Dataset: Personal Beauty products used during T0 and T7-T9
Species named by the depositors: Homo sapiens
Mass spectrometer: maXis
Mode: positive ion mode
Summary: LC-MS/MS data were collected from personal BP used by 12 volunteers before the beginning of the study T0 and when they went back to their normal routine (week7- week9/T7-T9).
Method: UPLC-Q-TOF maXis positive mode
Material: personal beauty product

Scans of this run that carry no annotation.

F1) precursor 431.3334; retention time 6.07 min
83.020 28
125.033 38
220.887 22
227.163 100
227.198 23
228.125 30
228.170 36
247.096 19
290.846 19
294.986 24
321.072 27
366.034 21
371.155 32
372.149 27

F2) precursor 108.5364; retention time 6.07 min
77.997 73
86.006 90
87.006 100
87.051 32

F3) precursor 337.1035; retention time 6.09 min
89.060 41
132.985 47
142.944 35
151.095 60
190.045 39
207.133 35
242.920 38
273.079 35
303.979 43
319.275 59
319.303 39
320.288 46
333.079 49
337.106 100

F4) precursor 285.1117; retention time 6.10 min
135.042 100
136.859 9
140.066 19
187.989 25
205.163 34
229.126 47
261.133 41
266.120 27
267.139 27
285.112 23

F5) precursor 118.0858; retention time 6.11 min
113.961 25
118.085 100

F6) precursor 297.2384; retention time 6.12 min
88.050 24
101.061 19
125.100 16
164.988 16
184.028 16
213.007 19
224.148 20
239.246 17
257.244 20
263.048 16
271.082 17
275.167 32
279.236 16
297.242 100

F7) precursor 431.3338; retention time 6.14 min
158.964 53
191.030 35
221.034 43
221.153 46
227.164 100
228.165 57
297.275 47
305.106 41
322.077 43
342.984 42
353.295 49
413.255 40
429.100 47
429.257 39

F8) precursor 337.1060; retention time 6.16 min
145.094 31
193.113 27
203.033 34
204.137 35
243.124 33
261.136 25
273.253 47
279.107 28
295.072 25
297.237 31
298.253 26
320.285 26
335.201 28
337.106 100

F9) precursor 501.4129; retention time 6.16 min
80.054 61
102.068 100
114.091 49
124.088 51
168.110 64
179.116 49
297.239 80
307.092 46
331.181 54
403.002 51
437.189 54
463.276 47
482.259 55
499.378 50

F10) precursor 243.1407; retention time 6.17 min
85.100 41
105.029 32
165.053 84
187.073 30
187.124 35
188.049 13
221.085 39
225.081 17
227.108 28
227.132 25
243.144 100

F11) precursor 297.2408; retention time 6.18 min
116.987 36
140.995 44
161.001 34
169.122 45
214.115 54
217.127 38
221.188 40
233.957 34
255.078 39
277.161 35
279.230 48
285.201 45
295.178 46
297.240 100

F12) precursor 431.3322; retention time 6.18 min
111.117 26
127.082 27
221.224 22
227.132 32
227.162 100
236.980 29
247.093 29
263.067 41
275.258 22
302.166 22
373.147 22
380.219 28
421.079 22
429.282 50

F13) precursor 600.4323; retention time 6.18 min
81.055 47
89.062 60
102.068 88
144.078 48
177.111 66
213.184 100
307.194 51
337.217 51
399.184 65
481.980 49
505.299 50
590.337 56
596.342 48
600.426 56

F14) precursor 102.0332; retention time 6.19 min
79.014 31
88.024 100
89.931 5
91.026 23
97.030 38
97.112 8

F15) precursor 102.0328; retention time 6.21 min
79.020 28
88.021 100
88.065 10
88.863 11
97.030 37
97.116 4

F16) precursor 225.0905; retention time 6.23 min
118.969 19
135.046 31
159.968 23
184.064 28
187.047 18
193.069 31
202.073 46
203.076 31
204.071 19
205.050 21
209.103 19
211.079 100
213.067 24
214.084 54

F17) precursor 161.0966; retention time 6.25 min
84.961 8
120.047 9
122.862 16
125.989 9
126.013 7
131.083 7
132.124 6
133.104 9
143.987 6
146.073 17
149.082 10
161.097 100

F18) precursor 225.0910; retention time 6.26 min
108.975 15
121.027 40
135.044 32
161.096 21
161.137 16
165.053 16
185.159 16
202.074 100
202.128 21
211.077 24
213.057 15
214.086 68
215.082 17
223.091 16

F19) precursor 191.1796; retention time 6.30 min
82.951 21
83.087 27
91.056 24
93.074 20
121.101 23
135.042 19
135.121 18
135.179 5
136.126 24
149.937 22
154.969 12
157.028 5
174.963 16
191.183 100

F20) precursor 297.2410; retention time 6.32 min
95.085 22
122.913 18
139.153 31
167.951 14
235.077 30
238.126 26
261.127 26
275.153 23
278.182 9
279.194 29
285.181 13
294.147 15
295.267 9
297.238 100

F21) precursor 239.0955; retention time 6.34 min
121.062 7
124.050 6
149.043 7
167.051 6
168.946 8
199.999 6
211.189 7
221.081 33
222.091 12
223.061 7
223.084 7
224.125 7
225.044 12
239.096 100

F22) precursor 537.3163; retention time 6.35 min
113.057 18
124.079 20
164.111 22
179.108 18
221.135 19
251.071 18
298.181 19
298.215 19
301.074 27
333.144 100
334.153 33
459.356 19
494.129 19
532.926 23

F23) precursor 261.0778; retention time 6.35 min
83.083 50
95.047 100
121.028 50
121.103 41
125.133 62
139.040 98
139.101 50
148.016 71
149.091 41
183.104 54
184.096 51
237.145 44
238.067 69
261.080 44

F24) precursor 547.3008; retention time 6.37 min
102.069 53
133.084 79
155.098 63
174.073 65
183.137 48
199.120 60
210.110 53
285.146 100
295.840 53
297.233 72
309.162 50
337.126 47
345.888 52
493.995 66

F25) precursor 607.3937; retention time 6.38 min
80.051 8
133.090 20
199.123 19
221.138 9
227.200 8
228.200 9
232.124 9
243.149 8
268.170 8
297.238 100
298.241 29
333.144 11
334.153 10
498.285 8

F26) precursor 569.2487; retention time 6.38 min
89.058 22
102.069 21
124.081 15
155.101 28
167.989 15
188.099 15
199.122 17
205.123 16
296.936 15
297.241 100
298.241 22
307.090 19
311.126 16
413.688 16

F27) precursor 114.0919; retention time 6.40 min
83.034 31
114.093 100

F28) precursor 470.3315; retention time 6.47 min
133.084 22
210.116 22
227.200 100
228.201 40
309.004 22
343.264 25
353.045 22
370.727 21
403.310 24
406.734 22
451.365 40
463.314 34
464.406 27
468.384 30

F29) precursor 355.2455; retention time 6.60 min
150.066 37
167.001 31
197.083 50
227.162 37
229.081 35
279.107 28
288.930 63
297.234 37
307.078 31
311.108 38
315.041 32
332.307 39
353.262 33
355.240 100

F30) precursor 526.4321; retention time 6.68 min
134.092 24
168.108 24
188.111 27
227.198 36
233.139 24
243.152 28
295.690 29
323.223 24
399.891 25
463.361 26
494.335 24
509.406 51
510.401 52
526.428 100

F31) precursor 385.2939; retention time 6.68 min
129.055 6
157.080 10
174.075 12
180.935 8
204.074 9
256.012 8
267.175 9
279.130 7
296.973 7
320.188 9
340.210 5
341.061 4
377.081 9
385.289 100

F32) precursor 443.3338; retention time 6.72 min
133.084 10
140.067 19
145.051 10
166.090 12
173.080 10
222.144 11
273.134 11
318.756 10
321.100 12
351.209 14
377.220 10
409.758 10
441.038 10
443.331 100

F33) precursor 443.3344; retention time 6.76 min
89.058 14
100.118 7
102.065 9
146.097 7
158.969 8
169.089 6
177.111 10
327.242 7
351.208 7
387.138 7
390.054 7
433.820 10
435.806 7
443.335 100

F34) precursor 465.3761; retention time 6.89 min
83.087 36
113.129 48
127.147 33
130.051 35
133.086 55
135.105 35
166.085 44
269.167 35
271.270 39
282.154 39
283.174 81
369.144 38
451.351 52
465.378 100

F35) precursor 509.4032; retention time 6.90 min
83.087 64
89.059 61
99.114 59
133.087 100
177.112 79
257.260 50
271.278 47
283.259 50
306.911 53
327.203 54
327.235 66
409.288 64
463.203 53
495.381 73

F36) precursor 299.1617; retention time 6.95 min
127.145 17
160.966 19
175.033 31
185.152 16
196.033 14
249.819 16
252.206 15
257.247 20
261.130 25
287.968 18
297.223 15
297.230 13
297.279 23
299.163 100

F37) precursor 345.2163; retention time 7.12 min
115.980 12
200.991 9
201.017 27
202.023 12
212.020 9
219.026 12
266.065 11
302.021 14
307.107 10
311.221 10
335.708 14
342.039 14
343.163 15
345.215 100

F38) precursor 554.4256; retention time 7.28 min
117.090 19
133.080 36
133.096 20
134.094 24
166.093 20
229.086 29
255.231 100
283.264 29
369.171 24
383.132 20
422.210 19
460.320 18
537.385 26
552.625 25

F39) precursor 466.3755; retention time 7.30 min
104.048 14
114.057 12
124.083 11
133.089 11
142.059 11
146.056 13
217.092 11
221.132 10
255.231 100
256.234 39
298.088 10
300.074 14
311.168 15
449.349 24

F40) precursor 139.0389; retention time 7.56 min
94.381 23
104.520 22
121.028 100
122.033 40
127.266 11
139.041 83

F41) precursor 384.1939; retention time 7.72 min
98.984 45
116.997 13
154.937 12
198.907 11
247.261 14
247.949 11
257.107 12
271.000 11
272.068 26
324.246 12
345.220 100
346.221 13
354.036 14
384.192 73

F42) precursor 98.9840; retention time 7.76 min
87.101 12
98.983 100

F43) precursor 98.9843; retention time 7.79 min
80.019 8
80.975 9
88.005 7
98.985 100

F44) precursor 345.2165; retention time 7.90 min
85.105 10
138.970 5
157.125 7
189.998 4
228.092 5
231.058 4
240.232 12
267.887 5
283.267 5
302.017 5
302.221 7
313.019 4
329.183 8
345.217 100

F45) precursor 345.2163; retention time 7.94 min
112.100 7
118.966 6
171.030 7
200.942 7
231.071 8
233.279 6
283.287 7
287.270 4
288.187 8
306.100 2
341.759 2
345.218 100

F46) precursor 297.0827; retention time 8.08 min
207.032 20
224.911 21
225.044 32
229.001 30
248.986 31
265.023 39
266.020 22
266.999 52
267.997 24
268.980 26
281.053 46
282.051 23
283.035 100
284.034 42

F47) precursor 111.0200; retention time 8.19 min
87.005 100

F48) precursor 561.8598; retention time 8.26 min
199.853 52
221.105 52
259.125 45
298.343 56
311.293 90
312.297 74
343.245 46
389.192 70
515.317 48
533.109 78
537.087 51
538.585 54
559.403 63
561.856 100

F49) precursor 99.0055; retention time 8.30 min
79.038 15
80.994 11
99.005 100

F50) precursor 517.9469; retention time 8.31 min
83.103 37
137.133 30
225.189 30
274.925 40
276.209 44
311.358 75
312.365 33
389.261 30
390.271 29
453.411 32
476.312 33
515.533 32
516.422 35
517.943 100

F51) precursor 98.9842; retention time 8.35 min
76.503 3
98.984 100

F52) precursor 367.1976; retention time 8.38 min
98.984 42
124.937 77
173.192 23
186.143 19
264.989 23
282.993 21
323.019 14
324.234 20
349.346 14
364.382 17
365.122 19
365.148 22
365.380 22
367.197 100

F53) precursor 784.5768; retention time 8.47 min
171.139 57
172.146 17
199.169 11
227.200 100
228.199 22
252.872 11
259.193 11
262.877 11
281.900 15
311.294 24
312.298 20
513.176 13
659.435 12
784.565 34

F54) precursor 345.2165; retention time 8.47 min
92.957 43
95.085 34
120.967 20
151.100 20
206.044 24
207.022 26
239.935 20
240.234 34
295.061 24
297.072 16
308.871 20
339.088 19
345.212 100

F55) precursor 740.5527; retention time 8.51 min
171.138 87
172.142 28
227.200 100
250.986 21
329.238 31
353.280 20
368.217 20
423.191 23
437.330 27
725.526 19
737.397 25
737.543 20
738.985 23
740.550 79

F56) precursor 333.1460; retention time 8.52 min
149.067 17
191.132 16
200.852 13
241.846 11
277.108 11
285.275 11
288.032 8
317.101 11
330.382 7
331.217 19
333.149 100

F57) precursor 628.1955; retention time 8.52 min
223.066 53
225.039 46
267.001 100
284.038 44
285.011 53
345.211 53
355.075 85
355.380 55
357.082 45
371.030 44
371.105 90
372.103 59
373.097 49
445.112 43

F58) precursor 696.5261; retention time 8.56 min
125.058 18
159.062 17
171.140 44
226.940 14
227.198 100
312.291 15
333.144 23
408.231 15
434.914 13
445.760 21
558.119 14
679.501 17
693.628 14
696.521 49

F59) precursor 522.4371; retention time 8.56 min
196.128 45
227.162 38
271.865 33
311.296 100
311.859 29
382.339 29
389.179 34
461.293 29
477.195 36
479.160 49
479.408 30
486.302 29
505.406 41
512.857 32

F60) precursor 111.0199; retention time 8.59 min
106.017 100

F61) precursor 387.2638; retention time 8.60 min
120.963 4
151.010 6
182.897 4
187.829 5
231.902 4
273.098 4
322.255 4
345.218 30
346.219 7
348.128 4
366.825 4
383.341 5
385.295 4
387.265 100

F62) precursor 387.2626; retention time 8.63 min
120.965 6
182.094 5
222.951 4
227.153 3
285.268 5
344.716 6
345.217 28
346.216 9
361.159 4
367.202 5
370.295 3
383.116 5
385.202 5
387.262 100

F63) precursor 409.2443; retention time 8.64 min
98.983 21
115.074 14
124.938 50
142.959 13
159.976 12
195.126 19
275.697 14
324.247 21
365.209 13
367.096 15
367.197 77
368.209 20
407.187 12
409.245 100

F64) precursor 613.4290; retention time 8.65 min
101.068 12
171.142 12
208.913 13
219.176 13
228.206 15
282.829 14
294.161 12
311.290 12
329.302 12
409.250 18
588.084 15
607.388 20
611.098 13
613.427 100

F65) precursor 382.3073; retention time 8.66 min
86.100 5
90.893 5
98.984 100
99.987 5
100.990 5
117.000 7
205.092 5
224.947 5
232.069 5
251.099 5
283.167 5
323.232 11
324.318 5
363.301 5

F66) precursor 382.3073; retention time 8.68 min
85.100 6
98.984 100
99.991 7
184.895 5
233.071 5
251.087 5
317.824 7
323.232 17
323.295 7
324.251 8
334.143 6
365.282 5
366.289 9
380.223 6

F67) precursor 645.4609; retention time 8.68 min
80.984 8
98.889 8
98.923 13
98.984 100
116.999 10
261.123 9
279.167 8
323.238 18
338.112 8
456.379 10
523.082 8
530.831 8
605.303 8
618.319 8

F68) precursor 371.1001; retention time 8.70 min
248.983 10
250.966 12
266.999 22
268.978 30
269.974 15
281.054 14
283.032 9
285.010 65
286.013 18
299.059 29
355.069 100
356.073 28
357.069 24
371.102 34

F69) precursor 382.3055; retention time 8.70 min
98.984 100
100.990 8
116.991 13
140.064 8
181.079 8
196.085 9
236.989 9
315.831 6
315.867 6
323.238 31
324.232 10
339.348 6
365.273 22
366.286 8

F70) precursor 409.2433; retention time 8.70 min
98.984 13
124.941 29
147.021 14
166.100 16
216.015 18
226.949 11
270.970 11
350.923 13
366.285 14
367.199 41
367.260 14
368.205 14
393.315 14
409.244 100

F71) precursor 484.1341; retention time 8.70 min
162.166 12
212.057 12
221.167 12
225.042 12
227.033 12
264.032 12
283.056 13
302.058 18
358.073 22
374.101 16
441.092 13
454.177 12
466.834 12
484.134 100

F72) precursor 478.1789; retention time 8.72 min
207.031 66
223.063 51
225.045 38
227.043 36
281.050 30
297.073 33
298.083 39
299.061 100
300.054 33
367.200 35
371.100 40
372.114 34
409.257 49
411.249 35

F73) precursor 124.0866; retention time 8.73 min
107.979 21
124.088 100

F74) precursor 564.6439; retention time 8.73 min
173.079 13
177.113 6
230.135 8
272.847 6
274.849 6
282.278 7
310.856 6
312.367 11
497.106 7
522.110 7
526.179 6
536.125 6
561.416 8
564.644 100

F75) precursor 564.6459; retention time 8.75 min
206.821 7
227.171 11
265.822 7
272.859 8
299.349 7
300.833 8
312.367 10
326.800 7
369.366 7
422.015 7
422.967 7
459.791 7
549.022 7
564.646 100

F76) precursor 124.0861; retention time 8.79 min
123.090 13
123.957 10
124.035 21
124.087 100
124.110 12

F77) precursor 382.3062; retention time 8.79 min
80.950 10
98.984 100
99.079 9
141.035 11
161.021 10
233.075 8
272.068 11
321.092 8
323.234 26
324.243 11
342.178 11
363.319 9
365.286 15
367.260 10

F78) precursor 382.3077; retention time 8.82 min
98.984 100
99.008 8
107.969 8
116.995 9
139.049 6
162.908 5
184.888 5
196.952 9
252.278 7
322.765 8
323.237 21
324.242 5
325.234 6
365.289 8

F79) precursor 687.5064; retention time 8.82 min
98.984 100
142.944 16
214.927 16
297.240 17
304.107 15
323.236 63
324.233 26
364.222 15
365.291 17
366.205 15
366.277 15
367.201 67
409.241 19
685.481 17

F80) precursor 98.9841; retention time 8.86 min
83.080 11
97.010 14
98.984 100

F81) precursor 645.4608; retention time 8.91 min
98.984 100
114.138 11
184.217 9
323.230 26
324.237 11
337.112 12
367.212 10
389.174 10
422.244 11
477.227 10
483.365 9
489.114 12
599.464 10
611.261 9

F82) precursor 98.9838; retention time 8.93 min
78.998 17
90.908 2
98.984 100

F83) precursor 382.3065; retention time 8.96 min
98.983 100
116.993 9
169.189 11
184.889 12
235.211 11
252.114 14
252.844 9
274.147 11
286.700 10
323.235 15
324.232 18
365.282 11
365.331 9
366.293 10

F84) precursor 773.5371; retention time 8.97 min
171.137 13
172.141 7
227.198 6
255.231 16
339.325 29
370.302 7
389.182 8
409.249 12
609.118 9
769.602 8
770.592 18
771.581 9
771.617 8
773.532 100

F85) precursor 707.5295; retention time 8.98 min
171.140 52
199.168 86
200.175 51
227.024 33
227.201 100
228.200 37
255.231 42
286.008 31
287.018 29
357.060 37
371.102 31
389.176 29
445.118 27
686.139 29

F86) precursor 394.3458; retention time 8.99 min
177.004 17
190.014 21
195.123 19
221.120 18
228.894 23
251.169 20
322.252 38
322.280 17
323.253 22
332.781 17
337.261 22
356.208 21
377.220 17
394.345 100

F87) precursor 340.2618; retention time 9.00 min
80.946 6
88.035 9
98.985 100
99.043 4
102.063 10
111.136 4
116.994 9
186.885 5
201.143 5
252.876 5
321.318 5
323.238 14
325.242 7
338.343 4

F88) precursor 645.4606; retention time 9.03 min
98.985 100
158.959 20
225.261 22
328.859 19
337.103 18
337.272 22
338.815 21
345.201 22
389.176 28
608.056 27
620.987 21
641.468 19
642.455 43
643.475 71

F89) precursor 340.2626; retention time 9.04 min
77.049 6
79.033 8
85.105 5
98.983 100
100.993 5
116.995 13
123.056 4
162.103 4
184.895 5
304.322 5
321.317 7
323.237 12
335.715 8
338.336 6

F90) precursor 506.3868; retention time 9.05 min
82.039 17
82.998 18
97.100 18
117.091 23
203.047 20
236.958 18
270.313 17
279.207 20
367.200 21
389.176 31
453.783 18
467.124 31
504.312 18
506.392 100

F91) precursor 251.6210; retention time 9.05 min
85.098 33
139.040 30
154.900 37
184.884 26
184.982 27
194.087 31
195.930 34
200.942 50
208.933 32
213.943 100
215.937 79
235.989 29
236.955 82
239.961 27
